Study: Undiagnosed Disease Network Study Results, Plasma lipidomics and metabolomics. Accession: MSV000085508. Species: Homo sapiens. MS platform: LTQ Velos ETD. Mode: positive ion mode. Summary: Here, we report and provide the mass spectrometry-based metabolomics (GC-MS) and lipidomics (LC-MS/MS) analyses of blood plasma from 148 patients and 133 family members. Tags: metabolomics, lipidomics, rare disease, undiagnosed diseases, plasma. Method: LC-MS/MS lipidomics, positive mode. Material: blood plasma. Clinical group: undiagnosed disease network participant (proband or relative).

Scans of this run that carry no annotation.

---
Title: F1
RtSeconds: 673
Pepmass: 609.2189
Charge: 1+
peak_mz: [592.4416,591.4572,590.5987,589.4861,579.5210,574.4765,563.4104,562.4644,551.4827,550.5035,549.1449,535.1421,533.2002,525.2786,524.4152,523.7921,471.3564,324.1845,323.1777,311.3523,310.2769,268.0487]
int: [37.5,100.0,22.0,7.0,7.3,8.7,7.0,8.2,24.7,14.3,27.4,11.7,20.5,16.5,60.3,16.8,12.8,66.7,61.9,6.8,8.1,15.3]

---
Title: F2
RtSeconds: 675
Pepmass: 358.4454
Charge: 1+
peak_mz: [342.1479,341.3185,340.3364,329.2314,326.2045,311.1920,301.2085,300.1635,298.1812,284.2043,283.0948,273.0810,271.3007,270.0782,268.9958,261.2371,240.2625,225.1823,210.1483,209.0434,136.9538,92.0731]
int: [40.3,70.9,100.0,34.2,26.6,32.8,27.9,31.0,42.3,32.9,18.8,26.5,18.4,45.2,29.0,15.4,20.5,20.0,48.5,29.8,17.3,23.3]

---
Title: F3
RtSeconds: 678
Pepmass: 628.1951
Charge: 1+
peak_mz: [611.4821,610.5323,609.4568,593.1270,579.0761,570.4105,569.2750,567.6825,565.3910,525.9529,497.1904,467.2037,445.1533,444.2789,415.2858,385.3285,371.0377,355.1043,341.2207,267.3054,223.0371,206.9721]
int: [59.4,53.4,18.1,44.8,9.2,22.0,13.3,9.2,7.9,7.6,8.0,17.8,35.8,9.6,73.9,8.5,100.0,33.2,12.0,8.5,44.7,13.3]

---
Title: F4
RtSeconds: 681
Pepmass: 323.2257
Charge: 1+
peak_mz: [306.0236,305.0710,292.7883,291.1557,288.1945,287.2645,281.1718,279.0691,265.2339,263.2903,261.2289,211.1688,209.1330,208.0815,207.0450,205.0471,183.1881,168.0895,155.1758,123.1143,109.0950,81.1043]
int: [11.7,100.0,5.7,9.4,5.4,12.9,7.0,5.1,17.4,11.6,5.5,8.8,21.0,4.3,3.7,8.2,10.5,13.9,6.0,7.6,4.7,4.5]

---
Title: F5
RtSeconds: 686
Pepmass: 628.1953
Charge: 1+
peak_mz: [533.0434,517.2919,412.0090,411.9852,405.3328,401.9755,367.8669,353.1920,303.7906,300.8346,250.9852,245.1481,241.8676,208.8459,186.8499,177.1129,138.1040,133.0861]
int: [20.4,20.1,16.6,18.0,18.4,20.1,17.8,18.4,22.1,27.4,18.6,16.4,20.5,23.4,22.1,35.9,17.5,100.0]

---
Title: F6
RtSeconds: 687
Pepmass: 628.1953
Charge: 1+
peak_mz: [611.3163,610.4259,609.4158,592.8964,570.2933,569.4384,568.3111,567.5505,552.3740,551.4378,542.9997,466.0138,453.0707,445.0911,415.1077,388.9610,371.0661,354.9823,342.8145,341.1189,223.0942,206.9872]
int: [98.9,71.3,50.3,45.4,37.6,24.0,8.9,18.4,11.0,10.2,18.6,9.3,17.5,53.7,93.2,8.5,100.0,50.5,21.8,15.4,39.0,9.3]

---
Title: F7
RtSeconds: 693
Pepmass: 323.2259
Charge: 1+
peak_mz: [306.1528,305.1376,304.3152,291.1399,287.1020,277.1275,267.1634,265.0811,263.0616,261.0177,252.8508,224.0988,223.1462,221.0563,209.1239,208.1762,207.0550,168.0623,165.0529,140.0426,123.0230,109.1180]
int: [9.2,100.0,8.9,9.0,14.0,9.5,7.9,11.5,18.0,5.7,10.1,10.7,8.5,8.9,8.4,5.4,12.1,13.6,9.3,7.8,8.8,6.3]

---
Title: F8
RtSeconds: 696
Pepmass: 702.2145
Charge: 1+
peak_mz: [601.9128,429.0916,395.8374,373.3887,371.1046,359.0304,355.0703,341.0177,299.0623,285.0076,281.0509,267.0001,255.2380,225.0427,223.0643,207.0322,184.0739,180.1922,149.0448,133.0854,113.9617]
int: [5.6,8.2,4.8,5.0,7.0,18.5,100.0,50.6,10.4,13.6,27.7,18.9,5.4,8.2,24.6,7.1,8.9,4.7,10.3,13.5,4.9]

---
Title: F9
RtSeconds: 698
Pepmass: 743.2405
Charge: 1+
peak_mz: [725.5703,724.4512,714.9593,713.1409,711.9092,704.6050,698.9337,685.5234,684.8531,683.7479,682.9964,680.3264,669.3017,658.5248,657.8105,653.3759,581.6686,520.9344,385.1576,311.1532,309.2701,184.0464]
int: [100.0,24.3,24.6,18.8,17.0,24.4,14.6,16.6,24.5,14.5,47.6,21.0,22.2,17.9,21.9,14.4,18.6,14.6,34.0,16.1,16.4,23.1]

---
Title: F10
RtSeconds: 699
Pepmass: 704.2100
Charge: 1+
peak_mz: [629.4794,431.0849,361.0276,359.0287,357.0685,356.0704,355.0705,343.0159,342.0179,341.0181,299.0624,285.0091,283.0490,282.0520,281.0510,268.9956,266.9995,225.0575,224.0647,223.0638,184.0739,149.0454]
int: [23.0,14.1,15.7,17.9,100.0,46.0,92.9,41.9,21.4,35.8,10.1,24.0,23.4,14.1,43.1,13.0,18.6,12.2,12.1,38.8,12.0,13.8]

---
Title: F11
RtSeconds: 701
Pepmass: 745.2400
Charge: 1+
peak_mz: [728.4285,727.4391,726.5705,715.6534,709.4443,683.9022,671.3707,663.4092,659.9492,657.7623,644.2484,597.6171,557.3116,548.2070,519.9268,503.3767,449.0991,387.1955,375.1037,313.7604,301.1235,239.0923]
int: [45.4,17.8,36.8,21.8,16.1,24.5,100.0,29.5,38.9,18.2,22.6,19.6,40.7,18.2,17.9,22.9,18.7,20.5,24.4,21.2,73.5,18.0]

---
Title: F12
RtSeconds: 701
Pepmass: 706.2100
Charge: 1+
peak_mz: [670.9460,669.7613,654.9406,523.2647,449.0362,448.0437,447.0324,446.1541,433.0651,432.1186,431.0452,430.0291,428.8760,375.0731,374.1396,373.0214,371.0201,359.0670,358.0775,357.0156,225.0583,223.0714]
int: [100.0,14.1,15.2,13.1,47.4,43.9,82.1,23.2,47.2,37.6,56.5,10.9,9.6,18.6,12.2,39.1,12.2,9.6,12.0,34.0,16.0,13.1]

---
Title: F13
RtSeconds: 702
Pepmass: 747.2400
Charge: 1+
peak_mz: [730.5760,729.4241,728.0646,717.3409,712.5536,689.4389,687.2512,684.0019,673.2447,672.3821,671.3850,662.0236,653.3041,631.4711,628.9142,612.9512,594.1624,548.3930,547.3266,511.2711,479.0253,387.1472]
int: [38.7,100.0,31.0,23.6,29.6,46.7,27.4,26.8,58.8,56.8,20.0,47.9,19.3,22.8,21.2,29.5,18.2,16.7,86.6,35.4,18.7,19.6]

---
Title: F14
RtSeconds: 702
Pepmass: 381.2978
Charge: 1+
peak_mz: [364.2895,363.2647,362.3511,349.2912,345.3483,337.1257,335.2605,323.2760,322.1988,321.2957,315.2234,307.1109,267.2472,251.1450,233.1118,221.1766,219.0005,209.1119,179.0344,151.1146,109.1277,95.0850]
int: [16.7,100.0,13.2,7.4,20.8,3.6,13.1,43.4,7.5,10.2,4.1,3.6,4.8,5.0,3.4,3.2,3.2,5.0,3.4,3.7,4.3,3.4]

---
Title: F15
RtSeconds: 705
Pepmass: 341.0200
peak_mz: [324.9282,323.2639,285.2523,283.2583,267.1964,193.1288,187.2325,179.2184,165.1262,151.1300,137.0354,125.0623,123.0172,111.0182,109.0534,103.0050,99.1376,97.0211,95.1270,85.1129,83.1064,81.1170]
int: [98.7,5.4,100.0,2.9,50.9,2.9,2.7,5.2,3.9,7.6,13.2,5.7,22.4,17.9,24.7,2.7,3.9,30.7,29.8,7.9,16.5,20.6]

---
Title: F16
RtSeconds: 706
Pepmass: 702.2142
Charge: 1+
peak_mz: [429.0894,371.1036,361.8718,359.0292,355.0705,341.0182,299.0618,297.0813,285.0101,281.0510,275.9335,266.9995,225.0426,223.0638,221.0836,207.0331,176.1203,167.0536,149.0451,147.0654,140.0438,116.0285]
int: [7.7,6.8,1.8,20.7,100.0,43.4,12.0,3.6,14.7,31.6,1.8,14.7,7.7,31.1,2.9,6.7,1.8,2.1,9.7,2.6,1.8,1.7]

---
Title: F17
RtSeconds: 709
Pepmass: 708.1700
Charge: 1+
peak_mz: [673.2194,434.0912,433.1312]
int: [100.0,67.9,60.4]

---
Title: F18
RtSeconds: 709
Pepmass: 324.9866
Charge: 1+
peak_mz: [307.2686,306.3402,296.0067,293.2614,289.3070,282.1596,266.9223,265.3215,264.2364,263.1008,261.1086,251.2905,238.2874,210.1650,209.1710,208.1125,156.1046,137.0776,127.0796,123.0055,119.0824,97.0684]
int: [100.0,26.7,5.2,13.8,17.0,6.1,6.9,30.4,11.4,5.8,7.5,10.3,13.6,39.2,76.7,4.6,8.1,19.7,5.8,18.5,11.3,24.9]

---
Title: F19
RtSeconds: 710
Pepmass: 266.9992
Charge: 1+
peak_mz: [266.9996,250.9687]
int: [100.0,3.2]

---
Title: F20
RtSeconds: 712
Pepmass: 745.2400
peak_mz: [728.4492,727.2421,726.5464,671.5713,629.4489,467.0618,461.3008,449.1926,429.1227,397.0797,375.0698,371.1222,355.3649,227.0177,181.0130,179.2004]
int: [19.1,100.0,11.8,13.1,43.8,20.5,20.9,55.1,6.1,10.7,22.4,5.8,17.6,8.1,15.7,19.1]

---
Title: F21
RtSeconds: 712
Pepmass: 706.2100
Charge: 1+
peak_mz: [671.0106,670.0963,655.1287,449.0963,448.1094,447.0800,445.9550,433.0930,432.0958,431.0229,430.0792,375.0344,374.1512,373.1617,372.1017,371.0019,357.9950,357.0763,299.0703,283.0422,225.0398,222.9128]
int: [100.0,23.0,15.0,45.8,35.4,62.7,21.3,45.4,29.2,54.8,14.7,14.1,22.5,46.2,22.1,15.4,18.8,25.5,15.0,15.2,15.3,19.2]

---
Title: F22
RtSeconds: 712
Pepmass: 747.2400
peak_mz: [731.0588,729.5189,717.2995,715.4677,711.5784,701.8805,687.2880,673.7771,662.4076,661.4080,625.4575,608.3646,602.1041,559.2358,548.3225,543.2971,507.4234,473.2728,469.4347,449.0873,345.3421,302.1906]
int: [20.8,67.5,21.6,33.3,45.7,22.4,83.4,43.5,29.4,37.5,18.6,18.8,35.8,33.5,83.3,31.6,25.5,20.0,17.3,100.0,32.4,17.2]

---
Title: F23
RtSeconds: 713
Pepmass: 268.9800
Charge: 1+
peak_mz: [251.2002,250.2572,241.1177,227.2846,225.1796,224.1951,223.0068,219.2535,213.1444,210.1134,209.1552,207.0546,195.1861,191.2130,189.2018,181.0752,170.9407,153.8858,141.1143,137.1491,127.1317,123.0363]
int: [100.0,16.2,13.6,8.0,7.6,10.5,4.5,6.1,13.1,15.6,15.1,5.3,16.8,4.6,3.7,9.1,5.3,6.2,8.3,12.2,6.0,40.3]

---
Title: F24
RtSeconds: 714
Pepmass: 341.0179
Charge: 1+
peak_mz: [326.9156,325.9366,324.9765,323.1255,305.2071,299.2693,285.2841,281.1712,267.2228,253.1319,247.2983,219.2726,207.2583,182.0607,165.1121,137.0758,123.0611,109.0462,97.0477,95.0962,81.0480,73.0725]
int: [2.0,10.7,100.0,5.4,1.8,2.4,13.4,3.7,3.4,2.0,1.4,1.9,2.0,1.4,1.2,1.7,1.4,2.0,2.1,1.9,1.8,2.8]

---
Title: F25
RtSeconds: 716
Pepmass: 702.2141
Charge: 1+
peak_mz: [673.9093,671.4710,618.8961,485.1199,429.0884,428.2236,371.1041,359.0298,355.0706,341.0188,299.0619,285.0103,281.0516,269.7648,266.9994,225.0422,223.0641,207.0318,149.0443,147.0652,131.8794,119.0135]
int: [3.8,3.2,3.9,2.9,11.3,3.2,5.2,15.9,100.0,44.1,8.9,14.4,30.6,3.7,18.0,5.4,32.1,4.4,7.6,4.5,2.9,3.2]

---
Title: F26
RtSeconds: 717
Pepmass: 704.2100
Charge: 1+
peak_mz: [668.9809,667.5200,653.1413,521.1570,447.0824,446.1056,445.1856,431.0895,430.0734,429.0912,373.1745,372.3056,371.1914,357.1601,356.1938,355.1700,342.8770,299.1820,297.1449,281.0099,225.0212,223.0675]
int: [100.0,8.6,16.3,16.4,94.5,29.8,56.8,47.9,34.7,24.6,37.7,29.1,33.5,20.0,9.8,23.7,7.2,10.3,11.2,8.8,13.7,20.4]

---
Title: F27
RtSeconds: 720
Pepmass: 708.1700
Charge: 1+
peak_mz: [692.2659,691.4959,690.5678,689.5474,672.9268,649.4875,622.9474,448.9760,433.0818,431.0875,375.1013,357.2568,183.9799]
int: [25.4,62.6,44.7,82.3,100.0,36.2,55.3,37.1,31.5,21.0,30.1,30.8,69.3]

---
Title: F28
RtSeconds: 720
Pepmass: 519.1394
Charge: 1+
peak_mz: [511.2349,460.2527,415.0376,344.9774,341.0190,326.9667,299.0619,281.0511,268.1997,221.0848,149.0451,147.0660,135.9632,133.0157]
int: [6.6,7.6,28.1,9.7,15.8,38.2,35.4,100.0,5.0,12.7,44.3,23.1,5.1,6.7]

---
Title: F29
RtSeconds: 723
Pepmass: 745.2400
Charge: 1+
peak_mz: [745.2419,728.4932,727.4290,726.3406,708.7039,703.1137,685.5126,683.8283,663.5428,661.2565,660.2788,651.2701,614.7380,612.3666,556.9597,532.2576,514.6047,469.2806,381.1866,374.7549,313.2782,265.1072]
int: [54.0,86.3,100.0,12.4,10.3,9.9,19.1,9.5,17.2,14.5,22.4,21.3,8.6,10.0,9.0,8.9,10.3,14.7,8.2,15.9,8.5,8.9]

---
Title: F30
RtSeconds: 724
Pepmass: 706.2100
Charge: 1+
peak_mz: [689.4785,688.7866,687.6546,672.2050,671.1208,670.2663,449.0973,448.0874,447.0359,445.1142,433.0437,432.0472,431.1786,430.1793,375.1403,374.1878,373.1124,370.9997,358.0365,357.0554,299.0874,225.0663]
int: [22.4,33.7,27.3,19.4,100.0,37.0,68.5,35.5,90.5,18.5,74.8,34.2,75.2,24.8,22.6,32.7,58.0,20.6,34.6,34.1,23.3,17.9]

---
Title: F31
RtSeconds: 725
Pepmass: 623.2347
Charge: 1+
peak_mz: [615.1132,614.0687,606.5486,605.4797,604.5504,579.4965,578.8107,565.3280,564.3737,563.3732,562.6733,560.2246,538.4433,536.2122,535.2902,502.8123,450.9373,343.3699,341.8764,341.2605,313.3455,311.2618]
int: [16.8,17.0,33.6,100.0,29.1,12.7,15.1,38.0,14.1,46.5,15.0,8.5,14.6,14.2,29.8,8.5,11.3,15.7,10.4,11.4,12.1,8.4]

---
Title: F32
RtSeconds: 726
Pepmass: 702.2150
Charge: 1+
peak_mz: [628.7858,571.3419,444.4066,429.0900,398.8823,362.2153,359.0294,355.0709,341.9771,341.0184,299.0616,285.0074,281.0527,267.0002,260.7989,225.0442,223.0641,218.8248,90.0505]
int: [5.2,5.9,6.0,8.6,5.2,6.3,21.5,100.0,6.1,46.7,7.2,12.5,33.2,13.1,6.7,7.6,33.8,5.4,6.5]

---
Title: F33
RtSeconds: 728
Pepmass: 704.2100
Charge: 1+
peak_mz: [686.5216,668.9958,652.8379,619.0990,521.1977,503.2841,447.0905,446.2376,445.0403,431.1106,430.0063,429.0099,373.0395,372.0213,371.0800,357.1281,356.2057,355.1121,317.0269,297.0324,223.0733,207.1080]
int: [19.8,100.0,12.8,13.4,12.5,8.2,72.4,35.4,33.7,74.8,31.6,35.0,35.6,17.6,32.8,24.8,9.4,14.9,8.2,11.3,15.6,11.9]

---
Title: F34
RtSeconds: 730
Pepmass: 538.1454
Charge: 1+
peak_mz: [184.0738,125.0001,104.1070]
int: [20.8,3.7,100.0]

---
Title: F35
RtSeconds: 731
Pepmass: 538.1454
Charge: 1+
peak_mz: [526.5848,521.1081,520.3948,519.3959,517.4144,505.1729,502.5602,480.3677,479.2265,478.1986,476.7539,475.1286,461.4097,453.0793,447.1482,433.4470,422.3590,299.0253,282.9955,280.8899,215.1981,184.0245]
int: [4.7,100.0,48.7,23.0,3.4,6.2,3.9,6.2,11.3,2.9,2.9,5.1,4.9,7.0,3.9,3.6,3.2,5.2,2.8,3.1,2.6,6.9]

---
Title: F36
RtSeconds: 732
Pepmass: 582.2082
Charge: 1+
peak_mz: [573.2715,565.3544,564.3021,563.3223,551.4216,550.1921,547.4942,546.4244,526.1789,524.4653,523.3295,522.2006,519.0759,503.0595,497.1411,493.4475,449.2159,371.0053,355.1791,302.1663,281.1919,251.1021]
int: [2.1,7.8,11.4,6.6,3.2,6.2,2.9,4.7,3.2,9.7,7.0,3.8,100.0,2.9,6.6,2.1,2.0,11.6,2.2,2.0,3.2,2.4]

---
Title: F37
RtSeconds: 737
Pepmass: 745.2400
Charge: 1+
peak_mz: [734.1583,728.4159,727.4551,726.5663,713.2386,702.1870,698.3886,688.5320,686.9261,685.2312,682.9070,672.9525,671.4322,660.1659,657.3509,651.3100,631.3021,523.4330,472.0862,465.1210,184.0318,177.0144]
int: [12.5,49.1,100.0,27.6,7.4,16.3,7.7,11.4,13.0,29.1,8.3,15.7,11.2,8.5,9.5,7.5,13.4,8.3,7.3,12.2,7.2,7.1]

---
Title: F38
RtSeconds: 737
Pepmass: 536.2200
peak_mz: [415.0374,341.0194,326.9642,311.2916,299.0626,296.3465,281.0512,260.7843,258.9565,256.1413,246.2867,221.9147,221.0858,184.0723,175.8456,172.0796,168.9041,149.0452,147.0656,109.8477,107.0488,104.1065]
int: [49.8,22.1,13.6,8.7,44.1,7.8,100.0,6.8,6.7,7.6,7.7,9.3,11.4,13.4,8.1,7.5,7.6,30.2,23.1,8.1,6.9,24.1]

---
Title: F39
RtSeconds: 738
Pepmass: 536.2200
peak_mz: [528.3544,527.4589,519.0777,518.3268,517.4664,502.9996,500.2206,478.2881,477.4653,476.2209,475.0938,451.1755,448.3943,447.2126,445.1603,436.9182,406.1596,370.0476,369.1762,280.9635,256.0831,237.0555]
int: [9.5,48.1,100.0,79.6,40.7,43.7,7.4,9.4,8.5,16.2,5.2,7.1,5.8,6.4,6.2,7.1,5.4,7.1,6.0,22.4,7.7,10.4]

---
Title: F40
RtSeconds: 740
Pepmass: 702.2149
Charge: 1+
peak_mz: [685.3854,684.4673,667.1113,666.2007,664.9375,651.1633,617.2337,541.4143,519.0653,503.2391,463.1816,445.0499,429.0263,371.0516,355.0368,341.0540,315.1758,297.0253,281.0096,266.9843,223.0377,207.0027]
int: [13.5,8.6,51.7,14.2,3.2,6.9,2.9,3.1,9.6,17.5,4.0,100.0,79.0,45.8,33.5,6.1,4.5,9.9,11.6,5.7,18.3,6.9]

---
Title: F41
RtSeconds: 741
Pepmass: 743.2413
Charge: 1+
peak_mz: [734.3975,726.4535,725.5247,724.6459,713.0123,711.4138,708.2003,699.3959,685.5748,684.4239,683.3459,682.3763,680.6870,667.6954,658.1322,640.4957,597.3655,539.2866,534.4287,520.4243,311.1411,184.0265]
int: [35.0,24.4,100.0,59.0,13.7,16.3,23.9,18.7,29.0,16.4,61.7,17.3,28.9,12.7,30.9,22.5,17.4,16.3,17.0,12.7,34.7,20.4]

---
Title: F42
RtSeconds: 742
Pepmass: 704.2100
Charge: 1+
peak_mz: [686.4367,685.5935,669.1799,668.4917,643.6541,521.0617,504.3566,447.0284,446.1619,445.0908,431.1075,430.1681,429.1114,373.1975,372.0193,371.1166,357.0716,356.0443,355.0672,281.0597,224.9809,223.0281]
int: [32.0,22.4,90.6,36.7,16.7,22.2,18.0,100.0,51.7,50.7,77.5,30.0,30.0,39.3,24.0,32.4,34.0,15.0,29.6,17.5,16.1,19.2]

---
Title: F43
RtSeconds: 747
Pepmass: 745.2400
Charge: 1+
peak_mz: [736.7301,735.4434,728.5357,727.4240,726.4155,713.5999,701.1705,687.5799,686.0950,685.1106,682.2599,667.6855,660.2095,659.5219,642.3392,641.5927,627.9030,616.6907,577.5001,503.3408,413.0582,253.1552]
int: [19.1,6.3,39.2,100.0,18.8,11.2,18.1,5.8,23.8,21.7,22.2,9.5,27.1,9.4,6.9,6.0,6.4,6.6,5.9,10.0,6.0,8.0]

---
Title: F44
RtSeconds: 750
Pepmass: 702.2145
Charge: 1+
peak_mz: [685.5518,684.5283,683.6849,667.0914,666.4701,665.5081,642.3063,640.9152,619.2867,617.2169,519.1083,503.1383,444.9896,429.0599,371.0114,354.9075,314.9840,297.0610,281.0606,267.0018,223.0266,207.0417]
int: [18.7,18.1,5.2,52.5,13.6,6.3,4.8,4.9,6.8,9.6,10.2,20.2,100.0,68.6,48.6,34.3,8.6,13.3,10.2,4.7,18.1,8.2]

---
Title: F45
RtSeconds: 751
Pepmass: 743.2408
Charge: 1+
peak_mz: [736.7101,734.7191,726.4753,725.5698,724.5223,715.0851,708.4689,685.3378,684.4364,683.3818,665.5380,658.2178,655.3471,651.1365,645.5638,643.3499,615.3900,571.5137,541.6205,495.1888,461.3042,427.4818]
int: [24.9,36.9,39.4,100.0,49.9,25.4,23.9,41.8,28.7,71.4,27.2,82.9,31.5,37.8,24.0,23.0,25.1,24.5,23.3,21.5,29.8,21.5]

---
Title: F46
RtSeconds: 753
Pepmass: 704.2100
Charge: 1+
peak_mz: [687.4037,686.4200,685.4494,668.9069,667.8044,619.2184,569.2803,521.1622,503.2817,446.9984,446.0048,444.9195,431.0512,430.0682,429.0911,373.0866,371.0417,357.0584,356.0744,355.0371,222.8920,183.9854]
int: [24.4,45.0,30.3,71.5,14.9,100.0,13.9,11.4,11.2,65.8,19.1,37.0,44.1,22.5,28.9,28.9,25.5,19.4,14.7,13.7,14.8,13.9]

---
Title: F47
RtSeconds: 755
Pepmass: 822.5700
peak_mz: [763.4879,737.3794,649.8187,647.3687,641.2375,639.4958,639.2725,604.3352,540.7692,386.1686,371.6844,291.9045,227.2010,184.0735,180.0683,111.0721]
int: [38.9,3.4,2.6,2.8,2.9,88.1,2.5,21.2,2.8,8.2,3.1,2.7,2.5,100.0,2.3,2.4]

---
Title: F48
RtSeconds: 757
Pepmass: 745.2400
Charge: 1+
peak_mz: [733.5142,730.0356,728.5422,727.6096,726.5823,701.0862,687.6008,686.7420,685.5528,671.5933,667.3749,661.2784,660.3547,659.4852,657.5035,627.6168,625.6048,624.2302,357.4176,356.1395,295.1633,184.0356]
int: [14.6,7.6,29.0,100.0,11.0,23.7,12.6,14.5,29.4,7.6,15.9,7.8,24.6,20.8,8.2,6.6,8.0,9.1,11.7,8.2,6.3,14.2]

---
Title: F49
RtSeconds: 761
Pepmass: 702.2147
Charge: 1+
peak_mz: [685.5189,684.6005,683.8148,667.0449,665.6337,650.9474,644.4957,620.3110,619.4093,617.2678,582.4169,519.0910,503.2860,445.1351,444.4335,428.9834,371.0742,354.9531,314.9273,297.0638,280.9567,222.9823]
int: [25.3,31.3,6.9,62.5,6.2,8.7,6.4,16.8,22.9,15.9,7.5,11.1,31.9,100.0,8.0,75.9,58.2,48.1,6.0,16.5,11.1,20.4]

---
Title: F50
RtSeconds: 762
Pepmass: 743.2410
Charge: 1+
peak_mz: [726.1603,725.3013,711.2979,707.7231,685.4144,684.4583,683.3932,680.0194,659.7097,658.0464,655.4684,649.4464,640.0168,604.7300,601.7936,596.3396,571.5327,569.9063,566.4998,371.2388,355.1941,184.1473]
int: [52.6,72.4,100.0,39.6,50.6,27.8,77.3,46.8,32.1,73.9,57.2,30.8,29.8,41.3,28.5,33.8,27.8,33.7,37.3,27.4,28.1,44.7]

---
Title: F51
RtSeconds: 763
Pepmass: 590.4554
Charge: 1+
peak_mz: [581.8316,581.1069,573.9742,573.3406,572.4196,571.6597,554.2396,553.0588,532.4378,530.1318,529.3987,513.4227,505.1442,485.4116,467.4521,447.1487,425.4034,389.2762,386.1467,335.3332,260.9987,183.9608]
int: [2.6,3.2,2.5,100.0,28.1,2.8,2.0,1.3,1.7,2.7,3.2,2.5,3.1,1.3,1.2,3.4,1.2,3.7,1.1,2.1,1.1,9.6]

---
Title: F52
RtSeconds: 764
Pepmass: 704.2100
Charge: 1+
peak_mz: [619.4012,384.1033,340.9384,272.3376,209.8520,193.1527,184.0736,170.2083,133.0852,124.0403,113.9998]
int: [100.0,6.2,7.0,6.2,7.3,7.2,55.0,7.3,9.6,5.7,7.1]

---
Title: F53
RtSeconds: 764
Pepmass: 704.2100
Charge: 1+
peak_mz: [695.3061,687.4363,686.4854,685.4765,668.9573,642.6743,621.4207,619.3282,520.9276,504.3547,447.0699,446.0761,445.0400,431.1376,429.1050,373.1357,372.0467,370.9532,357.0860,356.0498,355.0435,222.9471]
int: [14.9,27.4,44.7,32.1,65.4,10.7,14.6,100.0,17.4,14.4,53.5,14.0,22.2,32.3,18.8,27.1,11.4,21.9,26.8,17.8,18.6,11.6]

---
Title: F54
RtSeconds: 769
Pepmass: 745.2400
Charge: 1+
peak_mz: [728.6138,727.5473,726.3242,701.8340,688.2057,687.4014,686.6421,685.3580,684.6783,683.3594,669.5509,667.5473,660.0667,658.3251,615.5846,557.2925,503.2664,447.5459,420.2145,364.7204,313.2989,184.0976]
int: [47.6,100.0,27.2,7.9,13.3,9.4,6.6,20.6,6.5,6.1,9.2,7.1,18.0,6.5,12.6,6.2,14.1,6.9,6.4,6.0,8.9,8.9]

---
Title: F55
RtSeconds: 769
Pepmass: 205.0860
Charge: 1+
peak_mz: [205.0876,176.1519,163.1132,149.1319,136.9754,104.0696]
int: [100.0,9.6,13.9,12.7,9.2,13.8]

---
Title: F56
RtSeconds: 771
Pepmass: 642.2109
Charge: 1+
peak_mz: [601.3149,534.2064,431.3268,412.3408,371.0998,362.3025,359.0297,355.0703,341.0181,299.0583,285.0089,281.0514,266.9993,237.0795,223.0624,221.0854,109.0103,102.9751]
int: [3.3,3.3,3.9,2.9,4.9,3.3,8.9,100.0,19.5,5.9,12.3,26.3,16.3,43.7,11.8,6.5,3.1,3.3]

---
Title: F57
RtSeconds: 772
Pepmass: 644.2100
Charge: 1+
peak_mz: [627.3781,609.2602,608.6479,595.1213,594.4641,593.3503,579.1270,459.2531,447.1197,446.0754,445.1143,431.1328,372.9977,372.0003,371.0293,357.0062,356.1057,355.0147,225.1058,224.2673,223.0231,207.0781]
int: [7.1,23.7,5.4,100.0,30.6,4.7,9.8,4.0,36.1,12.1,9.7,5.9,50.8,19.7,28.7,49.6,15.7,32.7,6.3,3.6,9.7,3.9]

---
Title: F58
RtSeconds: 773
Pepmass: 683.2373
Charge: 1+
peak_mz: [666.4273,665.4666,664.6538,651.3907,647.2986,639.7969,625.2990,623.3231,620.4329,609.2399,599.1771,598.0692,595.0042,555.0656,551.2947,507.3101,399.0476,343.2410,341.3654,329.1863,267.0668,177.0953]
int: [43.8,100.0,58.5,41.8,24.2,26.6,60.3,45.1,32.2,22.2,23.7,54.4,72.2,35.3,19.1,23.0,18.9,22.4,28.2,20.0,23.5,20.0]

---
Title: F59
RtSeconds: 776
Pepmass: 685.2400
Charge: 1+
peak_mz: [668.5465,667.5184,666.8395,662.5827,652.6131,640.2297,627.2678,626.3821,625.3281,624.4733,599.9840,597.2221,539.0643,467.0905,463.3777,455.1652,430.0828,401.2597,341.9593,341.2857,309.3068,237.0504]
int: [75.4,100.0,9.5,6.1,15.5,5.7,13.5,8.7,19.2,16.7,34.1,17.8,5.8,7.6,10.8,5.8,30.2,5.6,7.5,12.5,7.1,5.8]

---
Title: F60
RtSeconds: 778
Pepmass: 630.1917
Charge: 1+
peak_mz: [429.0895,371.1019,359.0289,355.0705,341.0184,339.0391,299.0613,297.0829,285.0099,281.0515,266.9996,225.0434,223.0640,207.0328,149.0451,147.0659]
int: [2.4,6.4,4.3,100.0,9.0,1.1,15.2,3.4,16.8,37.1,19.0,11.9,45.4,9.2,2.0,1.1]
